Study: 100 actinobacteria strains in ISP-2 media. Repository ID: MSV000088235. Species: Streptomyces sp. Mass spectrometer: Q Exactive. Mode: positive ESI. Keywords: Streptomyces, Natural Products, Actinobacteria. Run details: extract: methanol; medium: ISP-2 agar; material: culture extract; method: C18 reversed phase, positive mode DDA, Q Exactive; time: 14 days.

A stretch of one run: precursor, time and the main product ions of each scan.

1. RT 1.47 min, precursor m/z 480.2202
110.0711 2
112.0867 2
113.0709 1
115.0865 3
129.1020 2
130.0498 1
131.0815 3
137.0231 2
148.0602 2
154.0499 1
157.1084 2
188.1028 15
190.0497 2
197.1028 1
233.0916 1
251.1023 5
276.0975 6
293.1241 14
327.1773 6
333.1189 1
344.2038 55
345.2070 6
380.1229 1
397.1498 2
427.1608 1
445.1827 1
462.2093 1
480.2198 100

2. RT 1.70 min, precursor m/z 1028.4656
186.1234 13
214.1183 15
230.1134 100
297.1550 13
301.1505 37
325.1500 20
386.1662 12
396.1871 11
440.1776 12
497.1987 12
511.2143 11
515.2081 15
538.2601 10
568.2363 15
596.2680 12
612.2223 23
629.2521 14
683.2589 11
693.2827 18
700.3250 14
710.3090 15
711.2953 42
728.3214 21
754.3361 17
764.3192 32
781.3451 15
782.3292 56
799.3585 25

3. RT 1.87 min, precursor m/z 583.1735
110.0712 4
118.0320 7
129.1021 6
130.0322 2
138.0549 2
147.0586 100
148.0620 3
156.0767 3
181.0463 3
193.0610 2
213.0692 3
213.1234 2
231.0975 2
243.0433 9
244.1655 3
259.0573 2
259.1110 16
275.0155 7
277.1216 30
278.1248 3
314.1716 2
316.0786 3
320.0736 3
362.0838 3
391.1102 56
392.1134 6
503.1628 17
504.1659 2

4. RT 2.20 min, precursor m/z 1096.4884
132.1017 29
225.0980 13
226.0820 17
229.1545 51
241.0815 33
243.1086 40
258.1084 27
337.1142 20
339.2024 40
340.1860 13
351.1298 14
354.1405 29
355.1245 24
368.1560 22
369.1401 72
372.1511 21
386.1661 21
438.1615 15
465.1722 20
466.1557 27
483.1830 61
500.2098 28
576.2055 13
594.2153 37
611.2416 100
723.2570 35
740.2840 70
741.2838 16

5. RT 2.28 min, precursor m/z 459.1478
102.0548 2
110.0712 3
116.0706 3
120.0808 3
128.0704 1
129.1022 8
130.0498 5
136.0755 1
156.0768 2
166.0860 1
175.1187 1
201.1229 3
203.0659 1
213.1234 2
229.1546 2
263.1388 1
268.0635 2
305.1218 19
306.1256 1
323.1324 100
324.1357 7
376.1861 1
459.1483 79

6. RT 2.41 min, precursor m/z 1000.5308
129.1021 31
199.1074 13
227.1025 62
230.1135 35
239.1501 19
240.1342 23
257.1603 12
303.2025 65
310.1393 36
328.1499 46
341.1827 9
345.1768 24
358.2083 21
413.2521 11
414.2340 16
431.2603 11
438.1985 39
456.2085 79
532.3091 26
566.2933 12
584.3040 78
641.3260 15
740.3961 15
758.4040 100
759.4067 22
883.4537 10
982.5172 9
1000.5302 97

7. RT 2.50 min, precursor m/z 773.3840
120.0807 4
147.0763 14
167.0813 5
169.0971 5
169.1335 32
197.1283 31
227.1026 5
244.1291 100
245.1329 5
263.1028 5
266.1496 8
267.0975 4
284.1240 8
315.1660 12
334.1396 8
344.1968 8
355.1972 8
383.1922 15
388.1859 6
413.2182 15
431.1925 5
441.2133 7
459.2234 37
460.2263 5
502.2658 24
530.2606 27
531.2635 4
773.3813 4

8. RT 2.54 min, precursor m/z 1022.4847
215.1394 2
229.1552 1
283.1394 2
286.1767 2
325.1872 1
381.2137 1
399.2243 1
415.1929 1
440.2256 1
468.2477 2
475.2146 2
493.2263 2
495.6061 1
512.2095 12
533.9403 1
583.3443 2
585.6116 1
592.2363 2
601.3570 3
677.1942 1
707.3571 1
782.4135 2
794.3450 2
879.4308 3
890.4035 1
907.4261 4
925.4350 5
1022.4891 100

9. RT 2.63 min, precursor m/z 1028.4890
129.1021 37
186.1235 38
187.0712 19
244.0926 23
268.1289 14
297.1555 11
301.1138 6
315.1660 8
325.1503 22
426.1978 10
444.2087 8
454.1927 22
493.2040 8
511.2141 18
518.2813 12
575.3031 23
621.2987 12
639.3094 6
740.3575 5
750.3406 24
751.3440 5
761.3674 6
768.3515 42
769.3540 8
897.3937 37
898.3972 7
1010.4779 11
1028.4883 100

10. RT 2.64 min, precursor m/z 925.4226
129.1021 2
155.0813 6
186.0871 5
197.1280 4
213.1232 5
225.1231 8
240.0976 12
240.1340 2
257.1605 5
258.1082 8
285.1550 3
288.1187 37
289.1219 2
298.1031 14
315.1297 12
354.1647 9
371.1924 3
454.2301 2
464.2133 6
482.2241 19
494.2246 2
511.2517 2
521.2345 6
522.2179 6
539.2455 100
540.2485 15
610.3210 4
638.3142 2

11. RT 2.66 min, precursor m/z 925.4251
110.0713 3
129.1021 4
155.0813 6
186.0870 4
197.1281 4
213.1232 7
225.1235 6
229.1542 6
240.0975 16
257.1606 3
258.1079 8
283.1401 3
285.1553 3
288.1187 34
298.1033 13
315.1292 11
324.1453 4
354.1635 7
371.1914 5
464.2133 7
482.2245 19
511.2506 3
521.2343 4
522.2194 4
539.2455 100
540.2483 17
610.3187 3
712.3396 5

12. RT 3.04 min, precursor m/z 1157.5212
125.0709 5
169.0971 4
228.1341 4
256.1439 13
283.1396 10
284.1237 7
284.1392 26
341.1604 11
368.2283 5
381.1399 4
396.2238 13
398.1665 24
410.1819 4
428.1924 11
466.2283 4
483.2560 7
494.2236 5
497.2139 6
511.2504 29
515.2231 6
550.2250 7
611.2562 4
612.2403 4
629.2670 8
630.2505 17
647.2778 100
648.2804 11
760.3615 10

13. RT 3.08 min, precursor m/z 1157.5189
125.0708 5
228.1339 3
256.1443 9
283.1400 10
284.1239 6
284.1391 25
341.1601 12
364.1468 3
368.2293 4
396.2235 11
398.1664 25
410.1817 4
428.1920 10
483.2573 8
494.2234 6
497.2126 5
511.2505 31
515.2239 6
550.2234 4
591.2765 3
608.3033 4
611.2567 5
629.2681 8
630.2501 18
631.2524 3
647.2777 100
648.2797 14
760.3596 7

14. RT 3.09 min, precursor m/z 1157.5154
125.0709 7
159.0915 5
213.0862 4
229.1544 5
256.1441 14
266.1126 4
283.1398 11
284.1245 7
284.1388 30
341.1603 11
368.2279 5
381.1385 4
396.2235 17
398.1667 31
410.1810 5
428.1917 12
466.2289 4
483.2550 8
497.2127 5
511.2505 31
515.2241 4
550.2218 5
611.2557 6
629.2675 7
630.2493 17
647.2780 100
648.2794 13
760.3596 7

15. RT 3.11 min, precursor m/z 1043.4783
125.0708 6
169.0970 5
213.0866 5
228.1341 5
256.1441 18
266.1134 5
283.1397 15
284.1233 10
284.1386 46
341.1604 14
368.2285 5
381.1401 9
396.2237 19
398.1666 46
399.1691 5
410.1822 5
428.1924 16
436.1822 8
466.2288 8
483.2556 10
494.2234 11
497.2134 5
511.2503 47
512.2533 6
515.2245 11
533.2347 100
534.2377 14
646.3188 9

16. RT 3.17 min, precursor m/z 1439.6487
159.9622 4
166.9005 2
347.8894 2
388.9608 1
397.1815 2
440.2249 2
468.3092 1
471.8521 1
512.2090 16
533.2355 5
659.3387 2
697.3281 2
907.4331 2
928.4499 4
975.2657 2
1334.5955 2
1352.6169 2
1383.8906 2
1391.8888 2
1421.6460 2
1439.6525 100

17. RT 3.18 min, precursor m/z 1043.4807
109.0283 9
127.0389 6
169.0971 5
245.1127 14
256.1439 19
266.1134 7
283.1396 16
284.1238 10
284.1391 45
341.1603 18
344.1814 6
353.1447 5
368.2299 6
381.1403 7
396.2239 14
398.1667 48
428.1929 19
436.1817 6
466.2292 6
483.2547 10
494.2242 11
497.2142 5
511.2509 48
515.2246 13
533.2349 100
534.2374 10
646.3179 10
659.3379 5

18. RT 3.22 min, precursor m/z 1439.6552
142.9368 4
156.0010 4
159.9616 4
167.8367 4
243.0263 5
266.7397 5
283.1384 4
294.6872 4
311.3824 5
440.2256 5
512.2095 17
533.2336 8
1289.4053 6
1439.6539 100

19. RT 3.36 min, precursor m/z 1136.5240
155.0811 8
201.1228 6
214.1183 8
284.1238 68
300.1555 7
312.1549 9
369.2129 27
397.1837 5
397.2079 68
398.2095 7
429.2337 7
468.2808 14
478.2654 7
480.2104 5
496.2764 41
497.2791 6
542.3164 6
593.2922 7
610.3192 12
625.3177 13
694.3400 7
709.3845 8
807.4227 7
825.3588 6
825.4340 100
826.4384 19
923.4105 22
924.4109 6

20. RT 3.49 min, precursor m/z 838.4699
127.0863 5
155.0815 10
169.1335 43
197.1283 7
213.1232 3
215.1390 93
216.1424 5
272.1602 25
310.2119 9
338.1345 22
339.1369 3
339.2386 6
367.2339 13
385.2443 22
391.1975 7
409.2079 50
410.2112 4
419.1922 5
437.2029 100
438.2063 9
507.2920 3
522.2910 4
532.2763 3
550.2869 21
551.2891 3
581.3655 20
607.3083 15
608.3119 3

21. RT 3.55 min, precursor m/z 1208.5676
283.1399 4
302.1501 3
396.2222 2
397.1837 2
434.3489 2
512.2099 15
540.4161 2
561.9201 1
775.6566 2
879.4348 2
954.6058 2
1022.4860 5
1023.4924 2
1146.6279 2
1208.5673 100

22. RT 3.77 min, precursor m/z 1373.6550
107.0386 5
112.0390 5
129.8310 5
167.0813 10
169.0983 6
184.1074 6
185.0923 8
212.1026 47
229.1545 100
265.7673 6
314.1496 6
336.0829 6
390.1687 6
440.2503 45
470.2043 8
484.2225 6
489.0996 7
498.1979 10
516.2075 15
534.2172 35
558.5941 6
647.3023 11
916.4023 16
934.4127 8

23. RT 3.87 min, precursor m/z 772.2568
113.0706 2
229.1538 2
231.0762 100
232.0799 6
232.1082 5
276.0981 7
281.0915 4
289.0810 2
333.1189 5
337.2229 2
361.1654 3
404.1239 12
405.1550 12
412.1133 2
424.1136 8
440.1085 4
463.1927 12
468.1035 30
469.1073 5
511.1600 2
525.1243 5
539.1557 19
540.1573 3
541.1709 4
585.1609 15
586.1627 3
642.1823 3
655.1973 5

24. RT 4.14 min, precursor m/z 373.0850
116.0705 100
117.0737 4
198.0658 3
213.0529 1
230.0269 90
231.0305 7
232.0424 1
260.0664 1
312.0847 2
327.0796 3
327.1450 3
355.0746 1
355.1398 38
356.1432 4
373.0850 35

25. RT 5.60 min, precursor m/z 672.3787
109.0284 9
111.1167 8
123.0803 4
125.1324 5
127.0389 7
145.0495 7
151.1481 4
169.1221 4
171.1380 5
179.1427 5
183.1377 4
193.1583 4
197.1534 4
207.2102 4
211.1692 6
231.2105 33
249.2211 77
250.2242 8
267.2316 62
268.2349 6
277.2160 79
278.2197 7
295.2265 100
296.2299 11
313.2370 81
314.2401 12
327.2162 6
439.2680 6

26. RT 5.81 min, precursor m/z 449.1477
101.0596 4
107.0855 2
109.0646 5
109.1012 2
111.0438 2
111.0804 7
113.0596 7
115.0752 8
121.1011 4
123.0803 10
124.0835 2
125.0595 4
127.0753 4
137.0961 4
139.0751 2
141.0910 3
153.0910 2
169.0858 5
179.1064 2
260.9918 7
337.0235 62
338.0271 3
393.0860 100
394.0896 9
403.8220 2
409.1618 32
434.1128 5
449.1481 6

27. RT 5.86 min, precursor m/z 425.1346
101.0596 7
109.0646 6
111.0803 7
113.0596 10
123.0413 20
123.0802 11
125.0595 5
135.0058 4
137.0570 9
154.9229 4
181.0832 16
195.0987 4
196.2000 4
237.1093 7
272.0906 4
295.1510 5
423.1358 3
425.1352 100

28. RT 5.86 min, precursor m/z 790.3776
103.0541 1
105.0698 100
106.0732 4
111.0440 1
119.0491 3
121.0647 29
122.0680 1
127.0389 2
129.0544 4
147.0650 8
263.0908 1
267.1224 11
281.1020 1
369.1692 1
387.1799 15
388.1834 2

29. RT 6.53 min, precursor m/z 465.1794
101.0597 6
109.0646 3
111.0803 4
113.0597 7
115.0753 5
117.0099 7
123.0804 7
137.0958 3
147.0201 4
165.0309 3
169.0856 3
175.0149 5
181.0258 5
275.0681 5
302.1783 3
313.1192 6
321.0284 11
331.1302 100
332.1333 11
369.1824 8
377.0911 54
378.0945 6
387.1927 22
388.1960 4
409.1173 8
433.1536 49
434.1573 8
465.1776 4

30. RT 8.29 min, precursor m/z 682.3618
123.0415 2
123.0803 2
337.0236 1
393.0862 3
469.1172 2
496.2693 3
525.1796 22
526.1826 4
527.1858 3
528.1881 6
529.1895 1
552.3317 2
581.2424 100
582.2457 21
583.2482 10
584.2506 24
585.2086 1
585.2531 7
608.3915 2
637.3049 47
638.3087 8
640.3127 5
641.3151 3

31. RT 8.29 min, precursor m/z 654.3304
337.0231 1
393.0856 3
469.1174 2
525.1793 26
526.1824 4
581.2422 100
582.2454 18
637.3047 36
638.3080 8

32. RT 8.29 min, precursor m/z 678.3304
337.0229 3
393.0855 4
469.1169 4
525.1792 38
526.1824 6
581.2419 100
582.2451 18
637.3044 20
638.3076 4

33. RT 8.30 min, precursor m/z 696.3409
337.0232 1
393.0854 3
469.1165 3
525.1796 29
526.1829 4
581.2424 100
582.2456 19
637.3049 29
638.3080 7

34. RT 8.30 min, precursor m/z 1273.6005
337.0237 1
393.0863 3
469.1173 2
525.1794 28
526.1819 2
581.2422 100
582.2456 10
637.3047 35
638.3087 5

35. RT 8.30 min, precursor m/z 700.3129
659.2866 100
660.2898 23
700.3131 17

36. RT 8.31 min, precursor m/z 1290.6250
105.1086 2
113.0319 2
158.9634 3
177.0508 2
181.0833 4
201.9395 2
336.2571 2
525.1774 14
581.2424 100
582.2447 9
637.3051 92
638.3066 12
721.1625 2
